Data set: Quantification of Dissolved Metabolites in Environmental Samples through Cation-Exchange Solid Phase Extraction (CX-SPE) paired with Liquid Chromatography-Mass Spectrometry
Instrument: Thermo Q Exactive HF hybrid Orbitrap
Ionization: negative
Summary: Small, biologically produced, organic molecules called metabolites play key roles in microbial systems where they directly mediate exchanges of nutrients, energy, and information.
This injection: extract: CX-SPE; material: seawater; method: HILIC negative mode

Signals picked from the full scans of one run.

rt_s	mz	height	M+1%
116	112.014	4.3e4	-
116	129.030	3.7e4	-
117	155.071	2.4e5	-
117	141.091	1.6e5	-
117	197.082	1.3e5	-
117	296.143	8.9e4	-
117	118.903	7.7e4	-
117	175.098	7.1e4	-
117	208.934	6.0e4	-
118	111.044	1.7e5	-
118	155.035	1.3e5	-
118	125.096	7.6e4	-
118	167.836	6.0e4	-
118	83.049	5.1e4	-
119	237.077	1.9e5	-
119	120.045	1.4e5	-
119	193.050	8.9e4	-
119	157.012	7.0e4	-
119	88.039	4.3e4	-
120	149.076	3.2e5	-
120	93.008	3.1e5	-
120	148.070	3.0e5	-
120	79.956	2.9e5	-
120	220.989	2.5e5	-
120	69.008	2.4e5	-
120	155.988	2.1e5	-
120	76.987	2.0e5	-
120	74.024	1.4e5	-
120	167.053	1.3e5	-
120	421.004	1.2e5	-
120	110.071	8.2e4	-
120	388.052	7.7e4	-
120	61.010	5.1e4	-
120	139.975	4.9e4	-
120	113.023	4.6e4	-
120	185.154	4.6e4	-
120	221.082	3.8e4	-
121	220.976	2.6e5	-
121	410.096	2.4e5	-
121	191.094	1.3e5	-
121	149.024	1.3e5	-
121	94.040	1.3e5	-
121	174.067	1.2e5	-
121	108.045	1.1e5	-
121	372.973	1.1e5	-
121	176.083	9.8e4	-
121	187.073	9.7e4	-
121	176.057	9.3e4	-
121	260.982	8.8e4	-
121	306.086	8.5e4	-
121	227.348	8.3e4	-
121	200.173	7.7e4	-
121	158.035	7.6e4	-
121	96.044	7.4e4	-
121	134.024	7.0e4	-
121	306.076	6.3e4	-
121	181.051	4.8e4	-
121	265.158	3.9e4	-
121	125.024	3.7e4	-
122	64.000	8.2e4	-
122	189.113	7.7e4	-
122	179.035	6.1e4	-
122	169.834	5.8e4	-
123	112.040	1.2e5	-
123	153.006	1.2e5	-
123	258.045	1.1e5	-
123	150.049	9.1e4	-
123	281.249	5.8e4	-
123	225.077	5.5e4	-
124	96.969	5.7e4	-
124	122.024	5.1e4	-
124	182.013	3.4e5	-
124	239.002	1.7e5	-
124	215.997	1.1e5	-
124	97.028	4.0e4	-
124	91.039	3.8e4	-
125	131.071	3.0e5	-
125	172.991	1.7e5	-
125	150.001	1.6e5	-
125	133.065	1.3e5	-
125	169.066	7.9e4	-
125	181.025	7.8e4	-
125	171.012	6.5e4	-
125	182.021	5.4e4	-
125	229.018	3.9e4	-
126	228.034	2.2e5	-
126	226.010	2.2e5	-
126	214.145	1.9e5	-
126	174.078	1.6e5	-
126	160.062	1.6e5	-
126	196.064	9.0e4	-
126	227.105	8.4e4	-
126	174.056	6.6e4	-
126	227.058	5.7e4	-
126	269.104	5.2e4	-
126	178.081	4.5e4	-
126	240.089	4.3e4	-
126	252.101	3.8e4	-
127	175.062	3.2e5	-
127	108.019	3.1e5	-
127	162.067	3.1e5	-
127	135.067	3.1e5	-
127	134.072	3.0e5	-
127	149.046	2.6e5	-
127	99.019	2.6e5	-
127	161.083	2.6e5	-
127	67.029	2.5e5	-
127	189.078	2.5e5	-
127	69.008	2.1e5	-
127	184.062	2.1e5	-
127	168.103	2.0e5	-
127	225.090	2.0e5	-
127	210.079	1.9e5	-
127	190.073	1.9e5	-
127	104.024	1.8e5	-
127	161.046	1.8e5	-
127	135.056	1.8e5	-
127	196.007	1.8e5	-
127	187.062	1.7e5	-
127	158.047	1.7e5	-
127	146.035	1.6e5	-
127	165.078	1.5e5	-
127	173.046	1.4e5	-
127	74.024	1.4e5	-
127	156.056	1.3e5	-
127	188.094	1.3e5	-
127	135.030	1.3e5	-
127	158.072	1.2e5	-
127	84.044	1.2e5	-
127	76.003	1.2e5	-
127	163.043	1.1e5	-
127	169.052	1.1e5	-
127	147.031	1.1e5	-
127	95.060	9.6e4	-
127	94.004	9.5e4	-
127	239.106	9.3e4	-
127	149.083	9.2e4	-
127	237.090	9.1e4	-
127	125.071	9.1e4	-
127	117.019	7.7e4	-
127	193.073	7.4e4	-
127	139.051	7.3e4	-
127	179.057	6.8e4	-
127	115.014	6.8e4	-
127	215.105	6.1e4	-
127	162.030	5.8e4	-
127	241.085	5.5e4	-
127	251.106	5.1e4	-
127	304.066	5.0e4	-
127	115.050	4.7e4	-
127	198.023	4.6e4	-
127	178.073	4.4e4	-
127	165.041	4.2e4	-
127	139.014	4.1e4	-
128	163.040	2.1e5	-
128	185.991	1.7e5	-
128	164.035	1.4e5	-
128	76.987	1.2e5	-
128	269.970	6.9e4	-
128	61.027	6.8e4	-
128	221.155	5.7e4	-
128	336.402	4.9e4	-
128	117.928	4.1e4	-
128	207.050	3.9e4	-
129	61.002	2.4e5	-
129	271.192	8.9e4	-
129	161.060	6.1e4	-
129	137.060	5.6e4	-
129	235.061	3.8e4	-
130	213.023	3.1e5	-
130	136.016	1.9e5	-
130	167.053	1.3e5	-
130	110.024	1.3e5	-
130	100.960	8.2e4	-
130	239.093	5.7e4	-
130	167.035	5.5e4	-
130	167.107	5.1e4	-
131	151.092	1.5e5	-
131	140.071	1.1e5	-
131	128.034	1.0e5	-
131	233.155	6.1e4	-
131	138.055	5.8e4	-
131	228.205	4.8e4	-
132	98.024	2.8e5	-
132	159.045	1.6e5	-
132	221.046	8.6e4	-
132	126.030	7.2e4	-
132	176.094	6.1e4	-
132	164.057	5.1e4	-
132	166.014	5.1e4	-
132	144.045	5.0e4	-
132	174.108	4.6e4	-
132	124.059	4.4e4	-
133	185.082	2.7e5	-
133	115.039	1.5e5	-
133	147.045	5.7e4	-
133	125.024	3.7e4	-
134	74.990	3.4e5	-
134	256.029	1.6e5	-
134	92.021	1.6e5	-
